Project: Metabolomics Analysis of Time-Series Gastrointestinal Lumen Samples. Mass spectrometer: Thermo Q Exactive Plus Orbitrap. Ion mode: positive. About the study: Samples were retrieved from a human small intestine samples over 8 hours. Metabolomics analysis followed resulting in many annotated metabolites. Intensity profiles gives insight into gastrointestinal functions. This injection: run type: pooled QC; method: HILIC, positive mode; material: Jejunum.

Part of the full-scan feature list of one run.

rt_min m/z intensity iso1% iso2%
0.04 74.0965 2.9e6 - -
0.11 118.0652 3.0e6 - -
0.13 74.0965 3.0e6 - -
0.14 100.0758 1.1e7 - -
0.14 83.0604 5.9e6 - -
0.14 88.0758 3.6e6 - -
0.16 74.0965 3.1e6 - -
0.17 118.0653 3.2e6 - -
0.19 74.0965 2.9e6 - -
0.21 158.0272 7.1e6 - -
0.26 74.0965 2.9e6 - -
0.27 83.0604 5.7e6 - -
0.28 74.0965 2.6e6 - -
0.32 74.0965 2.8e6 - -
0.32 100.0759 1.0e7 - -
0.32 83.0605 5.5e6 - -
0.34 74.0965 2.8e6 - -
0.36 88.0758 3.3e6 - -
0.37 83.0605 5.4e6 - -
0.38 158.0272 7.1e6 - -
0.39 74.0965 2.7e6 - -
0.45 74.0965 2.7e6 - -
0.47 83.0604 5.8e6 - -
0.49 83.0605 5.5e6 - -
0.49 74.0965 2.6e6 - -
0.57 74.0965 2.8e6 - -
0.57 122.0965 1.0e7 - -
0.57 83.0604 5.8e6 - -
0.58 100.0758 1.1e7 - -
0.64 83.0604 5.5e6 - -
0.66 83.0605 5.0e6 - -
0.68 74.0965 2.7e6 - -
0.70 100.0758 1.1e7 - -
0.73 74.0965 2.6e6 - -
0.74 83.0605 5.5e6 - -
0.81 88.0759 3.1e6 - -
0.87 83.0605 5.6e6 - -
0.90 100.0758 1.1e7 7 -
0.91 83.0605 5.5e6 - -
0.92 158.0273 7.2e6 - -
0.95 663.4549 9.7e6 44 11
0.95 708.5125 8.6e6 46 13
0.95 680.4813 6.2e6 53 11
0.95 536.1662 4.3e6 45 28
0.96 447.3476 2.6e6 29 5
0.99 83.0605 4.8e6 - -
1.02 158.0273 6.9e6 - -
1.04 338.3423 4.1e7 23 3
1.04 228.1963 9.6e6 13 -
1.04 244.1912 6.4e6 14 -
1.04 431.3850 4.9e6 25 4
1.04 675.6773 3.5e6 48 13
1.05 226.1806 2.3e7 13 -
1.05 247.2273 6.4e6 14 -
1.05 370.2958 4.7e6 22 -
1.05 264.2539 3.9e6 16 -
1.05 208.1701 3.2e6 10 -
1.06 414.3221 4.5e6 27 -
1.06 585.2711 3.4e6 44 -
1.06 159.1575 2.7e6 - -
1.06 450.2341 1.8e7 23 4
1.07 458.3484 2.8e6 32 -
1.09 354.1012 2.8e6 19 -
1.11 315.1345 4.1e6 19 -
1.11 207.1595 3.2e6 10 -
1.14 228.1963 1.5e7 14 1
1.14 273.2542 4.5e6 15 -
1.15 214.1803 4.0e6 14 -
1.16 158.0273 6.7e6 - -
1.17 83.0605 5.4e6 - -
1.18 200.1649 2.7e6 10 -
1.18 83.0605 5.3e6 - -
1.22 341.2806 2.0e7 21 2
1.22 135.1018 4.0e6 6 -
1.23 172.1335 5.2e6 9 -
1.26 80.0496 3.9e6 6 -
1.28 195.0881 2.0e7 9 -
1.28 204.1446 7.7e6 7 -
1.29 216.1961 2.6e6 12 -
1.32 158.0273 6.8e6 - -
1.32 83.0605 5.6e6 - -
1.33 88.0758 4.3e6 - -
1.34 96.0445 4.6e6 5 -
1.36 100.0758 1.1e7 6 -
1.38 110.0602 3.3e6 6 -
1.39 152.0709 4.4e7 9 -
1.40 158.0273 7.2e6 - -
1.41 244.1912 4.2e7 14 1
1.41 226.1806 2.7e7 14 1
1.41 289.2492 1.3e7 16 -
1.43 158.0273 6.6e6 - -
1.43 83.0605 5.1e6 - -
1.44 114.0916 1.3e7 6 -
1.47 230.1756 8.6e6 13 -
1.47 212.1651 6.4e6 11 -
1.47 275.2335 4.0e6 14 -
1.47 434.0759 2.8e6 21 -
1.51 232.0279 7.1e7 8 4
1.51 249.0545 1.9e7 8 4
1.51 152.0709 1.1e7 9 -
